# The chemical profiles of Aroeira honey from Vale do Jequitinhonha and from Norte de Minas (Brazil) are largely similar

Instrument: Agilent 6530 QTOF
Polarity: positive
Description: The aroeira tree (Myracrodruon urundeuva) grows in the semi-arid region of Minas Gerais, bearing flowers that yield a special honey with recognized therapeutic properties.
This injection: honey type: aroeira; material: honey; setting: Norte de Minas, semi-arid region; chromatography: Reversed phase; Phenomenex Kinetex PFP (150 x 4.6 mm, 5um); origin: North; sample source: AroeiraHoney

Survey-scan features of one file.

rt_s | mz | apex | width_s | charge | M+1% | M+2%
668 | 221.086 | 1.8e3 | 6 | - | - | -
668 | 217.049 | 1.7e3 | 11 | - | - | -
668 | 201.122 | 1.6e3 | 24 | - | - | -
668 | 170.995 | 1.2e3 | 15 | - | - | -
668 | 129.101 | 2.1e3 | 36 | - | - | -
669 | 289.127 | 1.3e3 | 8 | - | - | -
669 | 315.153 | 1.7e3 | 7 | - | - | -
669 | 363.115 | 1.1e3 | 6 | - | - | -
670 | 340.177 | 4.4e3 | 5 | 2 | 36 | -
670 | 149.059 | 1.9e3 | 8 | - | - | -
670 | 201.077 | 1.5e3 | 6 | - | - | -
670 | 401.180 | 1.4e3 | 4 | - | - | -
670 | 325.118 | 1.3e3 | 7 | - | - | -
670 | 150.127 | 1.2e3 | 6 | - | - | -
670 | 373.178 | 1.2e3 | 13 | - | - | -
670 | 347.203 | 1.1e3 | 8 | - | - | -
670 | 128.142 | 1.0e3 | 25 | - | - | -
670 | 305.153 | 9.8e2 | 6 | - | - | -
670 | 657.367 | 4.2e3 | 4 | 1 | 30 | -
670 | 348.160 | 1.5e3 | 3 | - | - | -
670 | 313.173 | 1.4e3 | 18 | - | - | -
670 | 149.094 | 1.2e3 | 15 | - | - | -
670 | 153.136 | 1.0e3 | 20 | - | - | -
671 | 362.217 | 4.7e3 | 4 | 1 | 22 | -
671 | 553.283 | 4.2e3 | 4 | 1 | 35 | -
671 | 331.174 | 2.1e3 | 6 | - | - | -
671 | 169.121 | 1.8e3 | 6 | - | - | -
671 | 120.045 | 1.4e3 | 5 | - | - | -
671 | 399.151 | 1.0e3 | 5 | - | - | -
671 | 261.045 | 1.0e3 | 4 | - | - | -
671 | 151.111 | 4.0e3 | 4 | - | - | -
671 | 123.115 | 2.6e3 | 7 | - | - | -
671 | 321.128 | 2.2e3 | 10 | - | - | -
671 | 133.100 | 1.8e3 | 7 | - | - | -
671 | 160.075 | 1.1e3 | 8 | - | - | -
671 | 548.328 | 1.1e3 | 4 | - | - | -
672 | 251.088 | 2.3e3 | 5 | - | - | -
672 | 153.088 | 2.0e3 | 4 | - | - | -
672 | 329.169 | 2.0e3 | 7 | - | - | -
672 | 248.092 | 1.9e3 | 3 | - | - | -
672 | 415.127 | 1.4e3 | 3 | - | - | -
672 | 368.068 | 1.2e3 | 19 | - | - | -
672 | 127.037 | 1.2e3 | 11 | - | - | -
672 | 165.090 | 2.4e3 | 5 | - | - | -
672 | 347.166 | 1.6e3 | 7 | - | - | -
672 | 459.163 | 1.3e3 | 6 | - | - | -
672 | 269.135 | 1.1e3 | 7 | - | - | -
672 | 445.176 | 1.1e3 | 5 | - | - | -
672 | 123.080 | 1.0e3 | 3 | - | - | -
673 | 315.155 | 1.8e3 | 10 | - | - | -
673 | 182.188 | 1.6e3 | 5 | - | - | -
673 | 311.142 | 1.3e3 | 3 | - | - | -
673 | 160.989 | 3.8e3 | 5 | - | - | -
673 | 371.166 | 3.2e3 | 8 | 1 | 26 | -
673 | 483.176 | 2.7e3 | 6 | - | - | -
673 | 149.055 | 2.3e3 | 7 | - | - | -
673 | 305.062 | 2.0e3 | 4 | - | - | -
673 | 109.065 | 1.6e3 | 4 | - | - | -
673 | 229.141 | 1.3e3 | 10 | - | - | -
673 | 105.033 | 1.2e3 | 12 | - | - | -
674 | 121.096 | 1.5e3 | 4 | - | - | -
674 | 135.042 | 2.6e3 | 7 | - | - | -
674 | 265.020 | 1.3e3 | 11 | - | - | -
674 | 116.975 | 1.2e3 | 8 | - | - | -
674 | 243.118 | 1.1e3 | 7 | - | - | -
675 | 349.099 | 4.5e3 | 57 | 1 | 34 | -
675 | 741.388 | 1.2e3 | 4 | 1 | 59 | -
675 | 281.046 | 1.1e3 | 7 | - | - | -
675 | 162.111 | 1.1e3 | 20 | - | - | -
675 | 390.172 | 1.1e3 | 4 | - | - | -
675 | 382.188 | 2.9e3 | 6 | - | - | -
676 | 109.073 | 1.8e3 | 7 | - | - | -
676 | 441.803 | 1.4e3 | 9 | - | - | -
676 | 261.040 | 1.2e3 | 9 | - | - | -
676 | 127.073 | 1.1e3 | 8 | - | - | -
676 | 325.113 | 1.1e3 | 4 | - | - | -
676 | 175.116 | 1.1e3 | 7 | - | - | -
676 | 231.147 | 1.8e3 | 4 | - | - | -
676 | 162.052 | 1.5e3 | 5 | - | - | -
676 | 245.080 | 1.2e3 | 4 | - | - | -
676 | 215.125 | 1.1e3 | 18 | - | - | -
677 | 245.076 | 1.5e3 | 6 | - | - | -
677 | 110.069 | 1.2e3 | 10 | - | - | -
677 | 200.001 | 1.2e3 | 4 | - | - | -
677 | 138.964 | 1.1e3 | 7 | - | - | -
677 | 341.265 | 1.1e3 | 8 | - | - | -
677 | 135.079 | 1.0e3 | 11 | - | - | -
677 | 144.043 | 3.2e3 | 5 | - | - | -
677 | 253.103 | 1.8e3 | 4 | - | - | -
677 | 317.157 | 1.2e3 | 5 | - | - | -
678 | 109.100 | 4.0e3 | 7 | 1 | 11 | -
678 | 118.064 | 2.6e3 | 7 | - | - | -
678 | 195.099 | 1.6e3 | 6 | - | - | -
678 | 201.120 | 1.3e3 | 12 | - | - | -
678 | 181.120 | 1.1e3 | 4 | - | - | -
678 | 239.125 | 2.0e3 | 8 | - | - | -
678 | 198.125 | 1.7e3 | 19 | - | - | -
678 | 126.967 | 1.2e3 | 20 | - | - | -
679 | 267.115 | 2.8e3 | 7 | - | - | -
679 | 211.065 | 1.8e3 | 7 | - | - | -
